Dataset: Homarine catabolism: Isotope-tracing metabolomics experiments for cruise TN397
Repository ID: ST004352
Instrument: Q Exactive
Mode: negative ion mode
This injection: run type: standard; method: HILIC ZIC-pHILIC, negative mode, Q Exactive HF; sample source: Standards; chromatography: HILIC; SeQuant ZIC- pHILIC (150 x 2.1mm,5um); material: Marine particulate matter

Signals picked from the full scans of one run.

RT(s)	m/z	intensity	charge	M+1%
1067	105.0448	7.5e5	-	-
1067	120.0557	7.3e5	-	-
1067	61.0007	6.0e5	-	-
1067	107.0240	5.9e5	-	-
1074	105.0448	6.6e5	-	-
1075	90.9703	1.9e6	-	-
1077	94.9795	1.3e6	-	-
1086	82.0287	9.0e5	1	5
1089	94.9795	1.3e6	-	-
1089	80.9641	8.4e5	-	-
1093	61.9872	1.6e6	-	-
1101	105.0448	7.7e5	-	-
1102	82.0287	9.1e5	-	-
1109	131.0355	9.5e5	-	-
1109	81.0447	8.7e5	-	-
1109	107.0434	6.3e5	-	-
1112	61.9871	1.6e6	-	-
1113	61.0007	6.2e5	-	-
1115	80.9641	8.7e5	-	-
1116	81.0447	9.3e5	-	-
1120	80.9640	9.0e5	-	-
1124	61.9871	1.5e6	-	-
1126	116.9275	8.2e5	-	-
1127	80.9641	8.1e5	-	-
1127	61.0010	5.3e5	-	-
1132	82.0287	1.1e6	-	-
1135	118.9412	6.8e5	-	-
1136	238.8918	1.4e6	-	-
1136	120.0558	8.9e5	1	9
1136	105.0448	8.5e5	-	-
1138	76.9869	1.1e6	-	-
1138	159.0669	5.5e5	-	-
1138	61.9871	1.4e6	-	-
1142	76.9869	1.5e6	-	-
1142	82.0399	7.7e5	-	-
1143	81.0447	9.3e5	-	-
1143	95.0240	8.1e5	-	-
1143	107.0241	6.4e5	-	-
1144	136.0508	1.3e6	-	-
1144	82.0287	1.0e6	1	6
